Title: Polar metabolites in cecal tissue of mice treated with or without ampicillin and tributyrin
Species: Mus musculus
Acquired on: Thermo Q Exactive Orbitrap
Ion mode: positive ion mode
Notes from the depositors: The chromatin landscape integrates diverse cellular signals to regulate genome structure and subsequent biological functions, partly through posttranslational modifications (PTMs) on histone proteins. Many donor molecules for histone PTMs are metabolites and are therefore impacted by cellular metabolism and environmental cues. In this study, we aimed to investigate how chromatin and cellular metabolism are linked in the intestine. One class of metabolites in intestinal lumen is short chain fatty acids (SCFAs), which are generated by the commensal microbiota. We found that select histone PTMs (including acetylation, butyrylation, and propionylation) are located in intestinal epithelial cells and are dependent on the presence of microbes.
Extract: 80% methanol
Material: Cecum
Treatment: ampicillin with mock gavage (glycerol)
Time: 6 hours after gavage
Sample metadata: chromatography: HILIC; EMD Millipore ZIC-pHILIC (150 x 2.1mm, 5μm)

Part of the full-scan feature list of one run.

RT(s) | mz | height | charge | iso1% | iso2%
759 | 127.050 | 1.5e6 | 1 | 6 | -
759 | 59.060 | 1.4e6 | - | - | -
763 | 239.139 | 6.3e5 | - | - | -
765 | 234.077 | 9.6e5 | 1 | 9 | 4
767 | 174.087 | 1.5e6 | 1 | 6 | -
771 | 276.191 | 9.4e5 | 1 | 11 | -
775 | 280.092 | 6.0e6 | 1 | 10 | -
775 | 296.066 | 5.7e6 | 1 | 10 | 7
777 | 104.107 | 3.0e6 | 1 | 7 | -
777 | 362.083 | 1.3e6 | 1 | 15 | -
777 | 166.053 | 6.3e5 | - | - | -
777 | 469.198 | 6.4e5 | 1 | 17 | 4
779 | 258.110 | 2.3e8 | 1 | 9 | 1
779 | 262.103 | 3.0e6 | 2 | 20 | -
779 | 284.106 | 2.7e6 | 1 | 10 | -
779 | 261.605 | 9.3e5 | - | - | -
779 | 537.194 | 9.4e6 | 1 | 17 | 4
779 | 553.168 | 4.4e6 | 1 | 18 | 9
779 | 526.197 | 1.3e6 | 2 | 47 | -
781 | 515.213 | 1.8e7 | 1 | 18 | 4
781 | 794.296 | 2.9e6 | 1 | 28 | 7
781 | 654.748 | 7.2e5 | 2 | 61 | -
782 | 72.981 | 1.8e6 | - | - | -
784 | 389.179 | 5.8e6 | 1 | 12 | -
784 | 72.055 | 9.2e5 | - | - | -
785 | 646.282 | 1.3e6 | 1 | 23 | 5
785 | 668.264 | 1.1e6 | 1 | 22 | 5
785 | 487.198 | 6.3e5 | 1 | 19 | 4
788 | 132.126 | 1.1e6 | - | - | -
790 | 134.083 | 1.1e6 | - | - | -
790 | 361.165 | 7.2e5 | - | - | -
792 | 72.981 | 2.8e6 | - | - | -
792 | 87.079 | 9.2e5 | - | - | -
794 | 132.077 | 1.5e9 | 1 | 4 | -
794 | 133.074 | 1.6e7 | 1 | 5 | -
794 | 263.146 | 1.6e7 | 1 | 10 | -
794 | 230.096 | 2.7e6 | 1 | 16 | -
796 | 72.055 | 1.2e6 | - | - | -
797 | 170.032 | 1.3e6 | - | - | -
797 | 154.059 | 1.2e6 | - | - | -
797 | 57.045 | 7.3e5 | - | - | -
801 | 217.129 | 8.1e5 | - | - | -
803 | 129.066 | 1.5e6 | - | - | -
807 | 90.055 | 6.4e7 | 1 | 0 | 1
807 | 91.058 | 2.1e6 | - | - | -
807 | 94.062 | 1.4e6 | - | - | -
809 | 168.077 | 2.1e6 | - | - | -
809 | 190.107 | 1.3e6 | 1 | 10 | -
809 | 250.051 | 1.3e6 | - | - | -
809 | 234.077 | 8.1e5 | 1 | 7 | -
811 | 120.065 | 3.5e7 | 1 | 4 | 1
811 | 102.055 | 4.9e6 | 1 | 5 | -
811 | 74.060 | 3.0e6 | 1 | 3 | -
811 | 125.076 | 2.5e6 | - | - | -
813 | 379.121 | 1.3e6 | 1 | 14 | -
815 | 146.092 | 8.9e6 | 1 | 5 | -
817 | 189.123 | 1.0e6 | 1 | 9 | -
817 | 262.128 | 9.4e5 | 1 | 11 | -
819 | 247.058 | 1.0e6 | 1 | 7 | -
819 | 140.034 | 7.0e5 | - | - | -
823 | 156.077 | 4.0e7 | 1 | 6 | -
823 | 165.088 | 7.3e6 | - | - | -
823 | 110.071 | 2.3e6 | 1 | 6 | -
823 | 174.076 | 7.4e5 | 1 | 7 | -
826 | 110.027 | 3.7e6 | - | - | -
826 | 349.117 | 1.0e6 | 1 | 16 | 5
830 | 248.113 | 6.3e5 | 1 | 13 | -
834 | 176.103 | 8.4e5 | 1 | 6 | -
834 | 322.106 | 7.3e5 | 1 | 11 | -
834 | 266.123 | 6.9e5 | 1 | 14 | -
836 | 104.070 | 2.8e7 | 1 | 4 | -
838 | 87.044 | 4.5e6 | 1 | 4 | -
838 | 86.060 | 4.5e6 | 1 | 5 | -
838 | 252.108 | 1.5e6 | 1 | 11 | -
838 | 234.097 | 8.1e5 | 1 | 9 | -
838 | 143.048 | 7.8e5 | - | - | -
844 | 225.123 | 1.4e6 | 1 | 12 | -
844 | 72.981 | 6.5e5 | - | - | -
846 | 131.053 | 2.2e6 | - | - | -
846 | 127.021 | 6.7e5 | - | - | -
847 | 126.022 | 8.1e7 | 1 | 2 | 4
847 | 84.044 | 5.2e6 | 1 | 6 | -
847 | 251.036 | 2.9e6 | 1 | 5 | 10
847 | 167.048 | 2.7e6 | - | - | -
847 | 176.092 | 2.3e6 | 1 | 9 | -
847 | 101.071 | 2.3e6 | 1 | 5 | -
847 | 143.048 | 1.6e6 | - | - | -
848 | 501.066 | 8.3e5 | 1 | 11 | 16
849 | 147.076 | 1.4e8 | 1 | 6 | 1
849 | 130.050 | 4.2e7 | - | - | -
849 | 171.076 | 1.4e6 | 1 | 9 | -
849 | 148.073 | 1.2e6 | - | - | -
849 | 108.011 | 7.5e5 | - | - | -
850 | 626.080 | 6.9e5 | - | - | -
851 | 290.134 | 1.1e6 | 1 | 14 | -
857 | 198.124 | 7.4e5 | 1 | 10 | -
859 | 118.086 | 4.3e6 | - | - | -
859 | 773.077 | 6.5e5 | 1 | 21 | 29
861 | 118.061 | 7.0e6 | 1 | 3 | -
861 | 120.102 | 6.5e5 | - | - | -
863 | 62.060 | 6.8e6 | 1 | 2 | -
863 | 170.058 | 8.0e5 | 1 | 4 | -
869 | 133.061 | 9.9e6 | 1 | 5 | 1
869 | 266.123 | 5.9e6 | 1 | 12 | 1
869 | 76.039 | 5.1e6 | 1 | 2 | -
869 | 155.043 | 7.9e5 | 1 | 5 | -
870 | 87.055 | 8.4e5 | - | - | -
870 | 228.098 | 7.0e5 | 1 | 13 | 7
880 | 214.091 | 6.6e5 | - | - | -
882 | 216.063 | 7.1e6 | 1 | 5 | -
882 | 332.562 | 2.3e6 | - | - | -
882 | 88.039 | 7.1e5 | - | - | -
882 | 664.116 | 1.1e7 | 1 | 26 | 7
886 | 106.050 | 1.1e7 | - | - | -
886 | 123.055 | 3.4e6 | - | - | -
886 | 60.045 | 1.1e6 | - | - | -
886 | 110.057 | 7.6e5 | - | - | -
886 | 605.288 | 1.1e6 | 2 | 64 | -
886 | 559.158 | 8.7e5 | 1 | 20 | 4
888 | 176.103 | 5.1e7 | 1 | 7 | 1
888 | 159.076 | 1.5e7 | 1 | 6 | 1
888 | 348.070 | 5.0e6 | 1 | 11 | 2
888 | 295.114 | 3.6e6 | 1 | 13 | 2
888 | 113.071 | 1.0e6 | - | - | -
888 | 90.055 | 7.7e5 | - | - | -
888 | 455.116 | 8.6e5 | 1 | 17 | 7
890 | 439.142 | 1.1e6 | 1 | 19 | 5
895 | 399.144 | 1.6e6 | 1 | 16 | 4
897 | 266.160 | 2.0e6 | 1 | 11 | -
899 | 308.091 | 2.1e7 | 1 | 11 | 4
900 | 519.179 | 6.6e5 | 1 | 20 | 8
901 | 330.073 | 1.0e6 | 1 | 10 | 4
901 | 346.047 | 8.2e5 | 1 | 10 | 10
911 | 367.139 | 4.1e6 | 1 | 11 | 3
911 | 58.065 | 9.8e5 | - | - | -
911 | 72.982 | 6.7e5 | - | - | -
913 | 184.073 | 2.0e8 | 1 | 5 | 1
913 | 206.055 | 1.3e6 | - | - | -
913 | 262.051 | 1.1e6 | - | - | -
913 | 185.071 | 6.6e5 | - | - | -
915 | 222.029 | 1.1e6 | - | - | -
917 | 302.244 | 6.8e5 | 1 | 23 | -
918 | 148.060 | 1.1e8 | 1 | 5 | 1
918 | 151.625 | 6.9e7 | 2 | 16 | -
918 | 130.050 | 1.4e7 | 1 | 6 | -
918 | 84.044 | 5.6e6 | 1 | 4 | -
918 | 102.055 | 5.1e6 | 1 | 5 | -
918 | 154.074 | 1.8e6 | - | - | -
918 | 152.124 | 8.9e5 | - | - | -
920 | 260.197 | 2.2e6 | 1 | 12 | -
928 | 652.229 | 1.6e6 | 1 | 26 | 7
932 | 132.113 | 7.7e5 | 1 | 7 | -
934 | 162.076 | 5.5e6 | 1 | 7 | 1
934 | 310.113 | 9.9e5 | 1 | 11 | -
934 | 144.618 | 8.8e5 | - | - | -
934 | 527.158 | 1.1e7 | 1 | 20 | 5
934 | 543.132 | 5.3e6 | 1 | 21 | 9
934 | 522.203 | 3.5e6 | 1 | 21 | 5
935 | 245.113 | 1.5e6 | 1 | 13 | -
936 | 638.213 | 1.6e6 | 1 | 25 | 8
937 | 134.045 | 1.2e7 | 1 | 4 | 1
937 | 88.039 | 2.0e6 | 1 | 3 | -
937 | 116.034 | 7.5e5 | - | - | -
937 | 139.055 | 6.6e5 | - | - | -
939 | 489.114 | 2.0e6 | 1 | 16 | 3
947 | 689.211 | 1.2e6 | 1 | 28 | 8
953 | 173.021 | 1.7e6 | 1 | 3 | -
953 | 205.082 | 8.8e5 | 1 | 7 | -
953 | 231.097 | 7.4e5 | 1 | 10 | -
955 | 560.079 | 6.3e5 | 1 | 17 | 4
964 | 203.150 | 2.2e6 | 1 | 9 | -
964 | 191.066 | 9.2e5 | 1 | 7 | -
964 | 381.100 | 7.6e5 | 1 | 12 | -
969 | 634.115 | 1.2e6 | 1 | 15 | 4
970 | 212.043 | 2.5e7 | 1 | 4 | 1
970 | 423.079 | 2.4e6 | 1 | 10 | 2
970 | 90.055 | 7.2e5 | - | - | -
972 | 132.077 | 6.5e6 | 1 | 4 | -
972 | 179.128 | 1.5e6 | 2 | 16 | -
972 | 296.098 | 1.3e6 | 1 | 10 | -
972 | 357.250 | 1.0e6 | 1 | 20 | -
974 | 192.032 | 9.4e5 | 1 | 7 | 8
976 | 353.062 | 7.0e5 | 1 | 6 | -
978 | 175.144 | 1.5e6 | 1 | 9 | -
978 | 349.054 | 6.3e5 | 1 | 12 | -
980 | 114.066 | 6.9e6 | 1 | 4 | -
984 | 142.026 | 3.4e6 | 1 | 2 | -
986 | 242.642 | 1.3e6 | 2 | 24 | -
994 | 250.051 | 1.6e6 | 1 | 7 | 8
994 | 234.077 | 7.7e5 | - | - | -
999 | 161.128 | 2.4e6 | 1 | 7 | -
1000 | 543.132 | 8.7e5 | 1 | 20 | 8
1004 | 527.158 | 1.1e6 | 1 | 21 | 5
1011 | 522.203 | 1.4e6 | 1 | 20 | 6
1013 | 189.160 | 4.1e6 | 1 | 9 | -
1013 | 171.113 | 1.9e6 | - | - | -
1013 | 308.091 | 1.2e6 | 1 | 11 | -
1015 | 205.118 | 7.9e5 | 1 | 9 | -
1015 | 684.255 | 1.1e7 | 1 | 27 | 8
1015 | 689.210 | 7.2e6 | 1 | 28 | 8
